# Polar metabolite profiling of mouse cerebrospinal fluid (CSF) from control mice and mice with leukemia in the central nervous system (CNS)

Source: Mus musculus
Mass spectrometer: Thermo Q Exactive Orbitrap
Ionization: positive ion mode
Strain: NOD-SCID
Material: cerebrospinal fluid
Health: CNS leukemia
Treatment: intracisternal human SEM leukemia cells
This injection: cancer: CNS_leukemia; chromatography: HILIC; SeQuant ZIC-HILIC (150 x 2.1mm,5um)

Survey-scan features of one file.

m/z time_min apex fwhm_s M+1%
74.098 15.51 3.1e5 18 -
206.113 15.56 1.5e6 33 -
146.092 15.65 2.0e5 49 -
207.116 15.67 1.2e5 36 -
207.057 15.73 1.4e5 282 -
132.077 15.75 5.4e5 7 -
249.107 15.75 4.4e5 7 -
231.097 15.75 4.0e5 7 -
236.123 15.78 7.1e5 39 -
117.066 15.81 3.7e5 44 -
277.198 15.86 1.5e5 269 -
126.066 15.94 2.7e5 57 -
237.108 15.94 1.7e5 37 -
436.341 15.97 5.9e5 287 -
212.105 15.97 1.9e5 210 -
239.138 16.00 1.1e6 388 15
162.087 16.00 9.1e5 42 -
202.180 16.00 5.7e5 350 -
177.087 16.00 5.6e5 37 -
339.263 16.00 4.3e5 214 -
172.116 16.00 3.0e5 348 -
213.094 16.00 1.3e5 237 -
147.076 16.02 1.2e6 23 6
144.077 16.02 4.1e5 42 -
219.097 16.05 2.0e5 15 -
134.092 16.11 1.6e5 49 -
102.055 16.13 1.9e6 31 -
147.076 16.13 1.2e6 15 -
119.089 16.13 3.8e5 351 -
212.084 16.13 1.6e5 132 -
193.133 16.13 1.4e5 268 -
83.060 16.16 1.9e6 41 -
75.100 16.16 1.6e6 20 -
75.055 16.16 7.8e5 50 -
163.071 16.21 1.3e6 33 -
131.118 16.30 2.1e5 310 -
132.077 16.35 2.5e5 8 -
276.195 16.38 7.5e5 313 -
437.345 16.40 1.8e5 292 -
374.902 16.40 1.6e5 70 -
173.117 16.40 1.5e5 198 -
105.066 16.43 1.1e6 10 -
217.191 16.43 3.3e5 211 12
351.937 16.46 1.4e5 73 -
128.953 16.54 1.0e6 44 -
164.103 16.57 2.3e6 55 6
194.084 16.57 8.5e5 324 -
172.133 16.59 1.3e6 321 -
400.243 16.59 1.3e5 98 -
87.092 16.65 1.5e6 348 -
75.100 16.65 1.4e6 29 -
133.133 16.65 2.4e5 224 -
141.138 16.68 1.1e6 41 -
197.017 16.68 2.0e5 145 -
241.154 16.70 2.9e5 260 -
198.001 16.70 1.3e5 106 -
212.085 16.73 1.6e5 21 -
119.039 16.76 1.7e5 107 -
105.066 16.78 2.2e6 26 4
83.060 16.78 1.7e6 67 -
89.107 16.78 5.0e5 75 -
112.087 16.78 4.1e5 231 -
144.982 16.81 1.0e6 19 -
194.117 16.81 6.8e5 343 -
143.039 16.81 6.3e5 158 -
171.149 16.81 4.4e5 356 -
286.212 16.81 1.3e5 286 -
166.084 16.84 1.8e5 19 -
202.068 16.89 3.1e5 13 -
250.050 16.89 2.9e5 10 -
203.223 16.92 1.6e6 23 12
146.165 16.92 6.6e5 36 -
136.080 16.92 2.1e5 23 -
74.099 16.92 1.9e5 15 -
132.149 16.92 1.5e5 81 -
188.175 16.95 1.1e6 23 -
158.154 16.95 2.1e5 330 -
405.199 16.95 2.1e5 16 -
316.187 16.95 1.9e5 13 -
140.971 16.97 3.3e5 13 -
144.927 16.97 3.2e5 42 -
186.944 16.97 2.6e5 23 -
215.223 16.97 1.3e5 28 -
120.972 16.97 1.3e5 13 -
180.964 17.00 3.9e5 11 -
292.907 17.00 2.9e5 11 -
226.936 17.00 2.6e5 10 -
252.024 17.00 2.1e5 6 -
268.893 17.00 2.0e5 6 -
236.072 17.00 1.5e5 8 -
168.953 17.03 2.7e5 11 -
140.068 17.03 2.4e5 10 -
484.894 17.03 2.4e5 10 -
250.891 17.03 1.5e5 8 -
212.032 17.05 1.2e6 32 -
128.991 17.05 1.1e6 6 -
226.904 17.05 4.7e5 35 -
166.975 17.05 4.2e5 18 -
181.008 17.05 4.1e5 22 -
256.058 17.05 2.0e5 8 -
186.912 17.05 1.7e5 10 -
398.872 17.05 1.7e5 8 -
80.948 17.05 1.5e5 10 -
150.997 17.08 5.6e5 18 -
142.969 17.08 2.7e5 8 -
296.954 17.08 1.7e5 6 -
294.872 17.11 4.5e5 27 -
84.963 17.11 3.8e5 16 -
172.979 17.11 3.1e5 29 -
400.836 17.11 2.8e5 8 -
283.956 17.11 2.2e5 13 -
128.944 17.13 9.3e5 36 -
102.974 17.13 9.2e5 33 -
332.868 17.13 8.3e5 16 -
248.930 17.13 6.0e5 36 -
743.758 17.13 5.8e5 32 -
438.831 17.13 4.8e5 29 -
315.905 17.13 4.2e5 33 -
504.804 17.13 3.3e5 21 -
254.932 17.13 2.8e5 13 -
128.946 17.16 1.3e6 30 -
292.875 17.16 1.3e6 29 -
274.897 17.16 8.2e5 41 -
398.840 17.16 7.6e5 21 -
342.896 17.16 4.9e5 35 -
90.976 17.16 2.4e5 14 -
667.791 17.19 1.1e6 29 -
234.907 17.19 1.0e6 41 -
583.809 17.19 9.1e5 24 -
128.961 17.19 8.6e5 43 -
209.972 17.19 6.9e5 43 -
865.784 17.19 5.3e5 24 -
128.938 17.19 5.3e5 30 -
140.959 17.19 2.8e5 17 -
77.641 17.19 2.4e5 16 -
243.964 17.19 2.3e5 14 -
170.950 17.21 8.9e5 30 -
659.776 17.21 8.7e5 29 53
527.885 17.21 7.4e5 30 -
908.744 17.21 6.7e5 13 -
896.284 17.21 5.5e5 30 -
843.302 17.21 5.0e5 10 -
901.701 17.21 4.6e5 19 -
887.266 17.21 4.6e5 22 -
466.886 17.21 4.5e5 36 -
719.301 17.21 4.1e5 29 -
750.301 17.21 4.0e5 33 74
213.146 17.21 3.9e5 40 -
128.935 17.21 3.8e5 30 -
75.199 17.21 3.2e5 35 -
73.196 17.21 2.9e5 35 -
504.848 17.21 2.5e5 14 -
665.818 17.24 2.4e6 24 -
553.813 17.24 2.2e6 29 -
274.935 17.24 1.7e6 41 -
950.737 17.24 1.5e6 30 -
740.783 17.24 1.3e6 21 -
937.775 17.24 1.2e6 24 -
835.755 17.24 1.1e6 27 -
815.746 17.24 1.1e6 22 -
549.867 17.24 9.9e5 29 -
594.802 17.24 9.5e5 29 -
674.836 17.24 9.3e5 22 -
601.845 17.24 9.2e5 19 -
823.293 17.24 8.5e5 30 136
854.292 17.24 7.3e5 22 90
488.868 17.24 6.5e5 33 -
803.283 17.24 6.3e5 24 -
728.320 17.24 5.9e5 29 55
876.774 17.24 5.7e5 14 -
761.292 17.24 5.5e5 25 -
380.848 17.24 5.3e5 27 -
822.741 17.24 5.0e5 21 -
168.938 17.24 4.9e5 27 -
784.742 17.24 4.9e5 16 -
801.311 17.24 4.8e5 27 -
845.775 17.24 4.3e5 21 -
655.329 17.24 4.0e5 17 -
666.320 17.24 3.8e5 29 -
234.822 17.24 3.7e5 40 -
128.968 17.24 3.6e5 46 -
955.685 17.24 3.4e5 14 -
477.844 17.24 3.2e5 14 -
949.265 17.24 3.2e5 24 -
77.642 17.24 3.0e5 30 -
72.757 17.24 2.9e5 33 -
814.774 17.24 2.9e5 14 -
80.085 17.24 2.7e5 24 -
70.753 17.24 2.7e5 33 -
86.973 17.24 2.3e5 25 -
84.969 17.24 1.7e5 17 -
381.877 17.26 2.4e6 33 -
707.809 17.26 2.2e6 27 -
778.828 17.26 2.1e6 33 13
541.818 17.26 1.6e6 24 -
128.914 17.26 1.4e6 17 -
581.836 17.26 1.3e6 25 -
645.809 17.26 1.0e6 24 -
302.904 17.26 9.1e5 33 -
926.783 17.26 8.2e5 19 -
